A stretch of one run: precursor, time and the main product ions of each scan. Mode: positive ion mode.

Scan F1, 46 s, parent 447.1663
127.0370 <45>
245.1015 <86>
266.1883 <44>
347.0926 <198>
348.0987 <42>
374.1059 <109>
419.1522 <999>
420.1560 <207>
447.1677 <260>

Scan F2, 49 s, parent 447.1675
142.0959 <41>
266.1874 <75>
284.1970 <57>
347.0940 <262>
374.1062 <109>
419.1527 <999>
420.1560 <166>
447.1695 <261>

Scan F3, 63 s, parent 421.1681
130.0522 <55>
132.1009 <53>
149.0265 <61>
165.0534 <55>
198.1190 <53>
208.0598 <63>
212.0887 <53>
244.1158 <125>
339.1546 <118>
419.1809 <51>
421.1689 <999>

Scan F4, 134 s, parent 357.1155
135.0428 <139>
145.0299 <127>
163.0390 <999>
192.0999 <70>
195.0647 <49>
357.1172 <89>

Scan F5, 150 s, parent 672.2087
240.0547 <49>
242.0690 <66>
250.0377 <99>
256.0553 <43>
268.0483 <502>
269.0529 <58>
286.0599 <999>
287.0614 <166>
304.0724 <43>
443.1119 <167>
461.1227 <983>
462.1306 <235>
624.0266 <47>

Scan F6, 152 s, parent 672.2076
224.0585 <45>
240.0565 <103>
250.0381 <125>
268.0499 <464>
286.0584 <999>
287.0638 <52>
443.1115 <155>
461.1231 <824>
462.1259 <198>
624.0382 <57>

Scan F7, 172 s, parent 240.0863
103.0529 <79>
105.0327 <50>
118.0634 <45>
119.0703 <45>
120.0821 <49>
130.0676 <75>
131.0487 <290>
146.0586 <161>
147.0682 <135>
148.0749 <206>
149.0790 <94>
159.0433 <999>
160.0419 <41>
192.0680 <392>
193.0717 <138>
194.0797 <54>

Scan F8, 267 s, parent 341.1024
123.0415 <51>
133.0642 <40>
135.0441 <999>
136.0474 <91>
137.0249 <99>
137.0609 <239>
143.0490 <47>
145.0291 <51>
161.0603 <123>
177.0552 <51>
189.0625 <42>
191.0852 <55>
203.0815 <61>
219.0850 <60>
231.0822 <51>
251.1081 <92>
265.0948 <43>
279.1019 <42>

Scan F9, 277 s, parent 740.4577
145.0506 <93>
203.0689 <54>
255.2108 <59>
354.1072 <49>
740.4574 <999>

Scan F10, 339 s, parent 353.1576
135.0442 <261>
136.0487 <22>
173.0601 <20>
353.1573 <999>

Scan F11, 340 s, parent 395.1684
245.1053 <45>
395.1685 <999>

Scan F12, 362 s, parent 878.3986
308.1260 <999>
309.1290 <181>
326.1363 <119>

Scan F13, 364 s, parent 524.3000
239.1624 <170>
308.1263 <999>
309.1292 <205>

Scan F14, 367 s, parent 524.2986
239.1620 <156>
308.1263 <999>
309.1287 <206>

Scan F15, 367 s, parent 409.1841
409.1834 <999>
409.2564 <203>

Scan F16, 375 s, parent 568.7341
219.2000 <101>
261.2209 <88>
311.2589 <999>
312.2627 <117>
395.1706 <96>
431.2340 <96>
470.2054 <89>
504.7368 <767>
505.2376 <633>
505.7343 <148>
506.2390 <125>
506.7408 <115>
536.7371 <309>
537.2410 <212>
537.7427 <126>

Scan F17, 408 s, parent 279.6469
86.0981 <77>
104.1068 <470>
112.9907 <314>
118.9179 <106>
125.0007 <222>
131.0019 <185>
136.9311 <142>
139.0307 <113>
149.0109 <259>
154.9417 <208>
162.9484 <131>
163.0131 <100>
166.0617 <124>
167.0231 <77>
172.9526 <136>
180.9568 <351>
184.0733 <999>
185.0794 <91>
190.9666 <197>
198.9674 <290>
210.9654 <71>
216.9809 <399>
217.9850 <81>
228.9802 <160>
244.0276 <79>
258.0390 <71>

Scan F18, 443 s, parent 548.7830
355.1770 <12>
356.1799 <39>
356.6789 <12>
411.7163 <16>
412.2150 <10>
412.7224 <33>
413.2240 <17>
421.7003 <28>
422.1989 <17>
428.7075 <13>
429.7139 <11>
461.2499 <15>
461.7496 <11>
469.2620 <10>
469.7660 <11>
478.2427 <49>
478.7460 <39>
479.2419 <14>
485.2479 <15>
485.7568 <9>
526.2678 <10>
534.7886 <77>
535.2856 <48>
535.7870 <17>
536.2912 <9>
539.7754 <16>
540.2786 <12>
548.7827 <999>

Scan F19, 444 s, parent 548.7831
313.1415 <13>
355.1741 <13>
356.1781 <29>
356.6850 <14>
365.1873 <11>
397.6984 <11>
411.7209 <12>
412.7237 <53>
413.2219 <15>
421.7031 <34>
422.2028 <16>
428.7101 <18>
429.2145 <11>
429.7183 <10>
430.2139 <12>
461.2515 <24>
469.2660 <17>
478.2448 <62>
478.7458 <37>
479.2564 <14>
485.2532 <15>
526.2783 <13>
534.7852 <78>
535.2895 <45>
535.7817 <24>
536.2892 <11>
539.7775 <25>
548.7828 <999>

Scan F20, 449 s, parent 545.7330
130.0666 <132>
459.2023 <66>
466.7132 <94>
471.7122 <52>
481.1971 <113>
485.2553 <61>
531.7329 <53>
535.2851 <62>
545.7321 <999>

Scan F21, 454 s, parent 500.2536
236.1526 <21>
356.1797 <36>
356.6808 <22>
363.1884 <16>
363.6858 <13>
364.1961 <39>
364.6997 <29>
378.2014 <17>
380.1931 <16>
391.7063 <12>
412.7266 <36>
413.2210 <20>
413.7242 <14>
420.7354 <20>
421.2451 <25>
429.7163 <32>
433.2118 <13>
436.7246 <25>
440.2092 <16>
477.7459 <22>
482.3831 <12>
486.2568 <84>
486.7614 <73>
487.2651 <29>
491.2519 <12>
491.7473 <20>
492.2549 <14>
500.2564 <999>

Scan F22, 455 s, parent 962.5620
211.1441 <296>
245.1309 <236>
344.1999 <229>
358.2131 <999>
359.2161 <214>
392.2004 <145>
443.3028 <199>
457.2829 <165>
471.2970 <662>
472.3006 <181>
491.2693 <136>
505.2827 <310>
602.3373 <619>
603.3405 <212>
604.3503 <285>
618.3660 <201>
701.4053 <160>
715.4215 <662>
716.4241 <256>
717.4314 <249>
749.4056 <183>
814.4899 <649>
815.4926 <294>
848.4741 <298>
849.4767 <142>
862.4901 <285>
933.5633 <154>
962.5620 <624>

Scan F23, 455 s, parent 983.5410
358.2128 <10>
359.2164 <7>
471.2976 <7>
472.3001 <6>
500.2559 <89>
500.7580 <55>
501.2585 <21>
501.7573 <6>
603.3405 <7>
604.3450 <5>
716.4253 <9>
717.4231 <5>
815.4910 <12>
816.4919 <8>
849.4770 <5>
863.4929 <5>
962.5618 <24>
963.5650 <22>
964.5629 <8>
980.5298 <15>
981.0328 <19>
981.5326 <14>
982.0386 <7>
983.5406 <999>

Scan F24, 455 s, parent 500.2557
314.6612 <12>
356.1810 <41>
356.6837 <20>
363.1883 <17>
363.6913 <13>
364.1961 <49>
364.6967 <23>
369.1871 <12>
378.1955 <12>
378.6971 <15>
380.1807 <14>
412.7263 <46>
413.2271 <28>
417.7163 <16>
420.7402 <26>
421.2398 <17>
429.7151 <42>
430.2166 <25>
436.7235 <18>
437.2260 <15>
447.2188 <14>
477.7458 <22>
486.2589 <109>
486.7614 <61>
487.2615 <23>
491.2486 <22>
491.7565 <16>
500.2562 <999>

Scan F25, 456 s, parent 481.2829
86.0971 <292>
104.0537 <114>
120.0801 <999>
121.0844 <110>
172.1156 <79>
183.1498 <611>
184.1517 <99>
185.1659 <175>
211.1447 <729>
212.1472 <150>
213.1582 <121>
217.1361 <530>
218.1412 <63>
219.1502 <66>
233.1641 <173>
245.1313 <550>
246.1344 <91>
247.1443 <82>
261.1603 <193>
262.1622 <64>
313.1890 <64>
330.2195 <61>
344.1985 <152>
358.2126 <933>
359.2155 <180>
360.2262 <74>
443.3026 <107>
471.2964 <186>

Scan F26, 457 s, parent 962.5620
183.1498 <131>
211.1440 <290>
245.1314 <254>
344.2006 <256>
358.2134 <999>
359.2166 <207>
392.2009 <142>
443.3027 <200>
457.2828 <161>
471.2973 <628>
472.2988 <176>
491.2691 <140>
505.2833 <325>
602.3379 <572>
603.3403 <178>
604.3503 <273>
618.3662 <186>
701.4062 <169>
715.4218 <618>
716.4252 <237>
717.4315 <234>
749.4057 <172>
814.4898 <621>
815.4920 <279>
848.4746 <293>
862.4909 <266>
933.5637 <139>
962.5615 <562>

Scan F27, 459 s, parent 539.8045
356.1794 <13>
363.1894 <29>
365.1808 <13>
370.1782 <13>
412.7237 <80>
413.2234 <35>
413.7224 <20>
417.7082 <17>
419.7310 <29>
420.2279 <27>
420.7392 <19>
426.7214 <13>
452.2764 <24>
469.2685 <75>
469.7680 <33>
470.2748 <16>
474.2580 <16>
476.2753 <40>
476.7761 <35>
477.2771 <26>
517.2971 <14>
517.7959 <14>
525.8062 <86>
526.3079 <54>
526.8088 <31>
530.7955 <24>
531.3005 <13>
539.8055 <999>

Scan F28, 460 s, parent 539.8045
217.1344 <21>
356.2225 <17>
363.1881 <27>
363.6920 <19>
395.7339 <25>
412.7187 <37>
413.2220 <26>
417.7169 <22>
419.7304 <26>
435.2384 <24>
452.2739 <30>
452.7763 <19>
469.2683 <72>
469.7645 <40>
476.2703 <37>
476.7704 <23>
482.7733 <22>
483.2666 <20>
517.2888 <27>
525.8101 <94>
526.3060 <55>
526.8084 <27>
530.8114 <23>
539.8033 <999>

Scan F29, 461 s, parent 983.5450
358.2101 <7>
500.2563 <10>
500.7570 <8>
716.4119 <5>
815.5034 <6>
816.4915 <6>
962.5618 <10>
963.5562 <10>
964.5609 <5>
983.5401 <999>

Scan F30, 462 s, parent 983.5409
500.2490 <7>
716.4062 <5>
815.4929 <7>
816.5054 <6>
962.5722 <10>
963.5652 <16>
983.5416 <999>

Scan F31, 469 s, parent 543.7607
130.0651 <99>
159.0903 <19>
392.1973 <18>
407.7090 <18>
408.1949 <19>
408.6902 <14>
415.1954 <13>
416.6774 <17>
417.1854 <16>
422.2009 <15>
456.2360 <12>
456.7404 <14>
464.2440 <37>
464.7314 <19>
473.2230 <46>
473.7200 <19>
474.2222 <24>
479.2339 <38>
521.2643 <12>
529.7634 <60>
530.2629 <53>
531.2549 <13>
534.7496 <13>
535.2604 <15>
543.7612 <999>

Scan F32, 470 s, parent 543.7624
130.0644 <128>
131.0692 <26>
159.0947 <22>
217.1362 <20>
290.1353 <28>
343.1707 <23>
408.1941 <17>
416.6778 <22>
421.7064 <24>
456.2269 <29>
464.7448 <19>
465.2299 <22>
473.2248 <79>
473.7239 <57>
474.2254 <32>
479.2353 <43>
479.7372 <21>
487.2219 <20>
529.7641 <63>
530.2692 <57>
530.7598 <20>
543.7607 <999>

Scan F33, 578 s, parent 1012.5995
220.0370 <119>
237.2251 <45>
466.1307 <53>
547.4725 <999>
548.4772 <416>
549.4752 <72>
766.5029 <146>
767.5083 <83>

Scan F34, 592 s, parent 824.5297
183.1735 <46>
188.0927 <93>
220.0378 <60>
521.4564 <999>
522.4597 <378>
523.4629 <119>
740.4965 <50>
824.5230 <41>

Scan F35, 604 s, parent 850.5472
152.0699 <51>
184.0733 <46>
188.0910 <42>
220.0367 <51>
237.2222 <46>
250.0476 <327>
251.0527 <51>
304.0781 <41>
547.4715 <999>
548.4758 <411>
549.4785 <116>
595.4749 <86>
766.5051 <50>
847.5266 <40>

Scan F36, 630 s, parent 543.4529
146.0617 <99>
148.0422 <55>
148.0790 <66>
150.0564 <46>
155.0640 <43>
164.0716 <78>
175.0866 <840>
176.0716 <999>
177.0721 <119>
191.0801 <138>
192.0809 <45>
193.0982 <642>
525.4434 <199>
526.4437 <82>
541.4418 <70>
543.4527 <202>

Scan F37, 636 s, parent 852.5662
188.0939 <44>
250.0461 <131>
304.0771 <65>
549.4897 <999>
550.4916 <427>
551.4926 <105>
768.5158 <56>
852.5612 <44>

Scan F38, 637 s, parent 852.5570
188.0900 <61>
220.0374 <54>
250.0480 <137>
549.4885 <999>
550.4922 <427>
551.4928 <139>

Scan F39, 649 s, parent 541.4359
148.0383 <47>
155.0607 <51>
156.0689 <41>
173.0707 <247>
191.0813 <999>
192.0831 <74>
203.0538 <95>
541.4372 <407>

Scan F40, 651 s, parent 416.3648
150.0669 <167>
151.0751 <999>
152.0803 <105>
191.1079 <192>
416.3656 <218>

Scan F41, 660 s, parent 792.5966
184.0709 <8>
792.5978 <999>

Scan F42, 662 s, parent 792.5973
792.3155 <10>
792.5968 <999>

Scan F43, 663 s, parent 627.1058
447.2890 <45>
467.3036 <47>
477.9943 <40>
505.3374 <45>
542.0128 <107>
623.0330 <117>
624.0333 <999>
625.0402 <125>

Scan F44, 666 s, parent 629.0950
117.0895 <96>
255.1557 <31>
371.2375 <31>
380.2422 <33>
389.2533 <66>
409.2697 <55>
429.2810 <29>
438.2791 <56>
438.7920 <54>
445.2813 <28>
447.2899 <96>
448.2930 <36>
487.3249 <30>
505.3382 <61>
506.3419 <40>
563.3623 <33>
621.4242 <53>
629.0925 <999>

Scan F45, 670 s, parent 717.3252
184.0733 <45>
349.2347 <50>
383.3163 <123>
405.3026 <62>
549.4121 <999>
550.4152 <286>
551.4183 <42>
573.4881 <123>
574.4891 <64>

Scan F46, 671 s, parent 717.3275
184.0723 <55>
327.2585 <49>
349.2398 <52>
383.3201 <51>
405.2992 <75>
549.4139 <999>
550.4178 <383>
551.4116 <67>
573.4875 <203>
574.4894 <114>
575.5000 <45>

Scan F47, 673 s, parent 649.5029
85.1025 <17>
109.1012 <18>
153.1285 <20>
183.1768 <30>
211.1313 <31>
427.3412 <77>
428.3448 <25>
439.3786 <78>
440.3808 <37>
447.3013 <18>
449.3237 <139>
450.3301 <50>
461.3571 <71>
467.3113 <19>
647.4376 <32>
647.4858 <37>
647.7756 <49>
649.5004 <999>

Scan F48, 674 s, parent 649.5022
211.1291 <41>
427.3440 <71>
428.3475 <45>
438.2805 <32>
439.3764 <46>
440.3749 <33>
447.2957 <41>
449.3222 <185>
450.3246 <64>
461.3600 <48>
554.8528 <32>
647.4307 <106>
647.4832 <66>
647.7651 <66>
649.5023 <999>

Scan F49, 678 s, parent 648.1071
95.0845 <33>
117.0913 <45>
153.1253 <27>
183.1741 <77>
211.1291 <37>
257.2152 <40>
313.1975 <28>
351.2261 <37>
380.2378 <40>
380.7458 <27>
389.2553 <56>
409.2639 <49>
409.3322 <57>
427.3453 <31>
429.2809 <33>
438.2866 <37>
438.7898 <34>
439.3794 <100>
440.3840 <35>
447.2933 <125>
449.3221 <131>
461.3632 <52>
467.3034 <57>
467.8064 <35>
505.3300 <31>
563.3791 <58>
621.4221 <64>
648.1077 <999>

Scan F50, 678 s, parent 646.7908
153.1271 <249>
175.1336 <317>
183.1759 <441>
186.1249 <313>
233.1715 <177>
257.2132 <311>
351.2182 <245>
380.2496 <256>
389.2608 <228>
409.2642 <490>
409.3300 <727>
409.7735 <196>
427.3446 <313>
438.2916 <541>
439.3791 <999>
440.3867 <412>
447.2931 <420>
449.3258 <895>
461.3579 <251>
467.3137 <302>
467.8143 <298>
468.3193 <207>
496.3358 <372>
496.8353 <220>
505.3338 <501>
563.3764 <351>
564.3846 <258>
621.4151 <408>

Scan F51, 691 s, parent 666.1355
157.1046 <326>
175.1327 <326>
186.1250 <457>
273.1825 <385>
351.2285 <303>
371.2379 <408>
380.2489 <573>
389.2584 <531>
408.2694 <299>
409.2637 <674>
423.2666 <355>
438.2865 <804>
438.7849 <326>
447.2931 <681>
448.2957 <494>
467.3120 <423>
496.3392 <509>
496.8403 <352>
505.3416 <411>
545.3687 <314>
563.3746 <569>
621.4269 <999>
622.0272 <374>

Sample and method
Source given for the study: food metagenome
Mass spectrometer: maXis
Material: food
Method: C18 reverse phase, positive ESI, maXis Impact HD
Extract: ethanol-water
Title: GFOP - Food - Plate1-26;28
Tags: Food, Global FoodOmics, GFOP, Beverage
MassIVE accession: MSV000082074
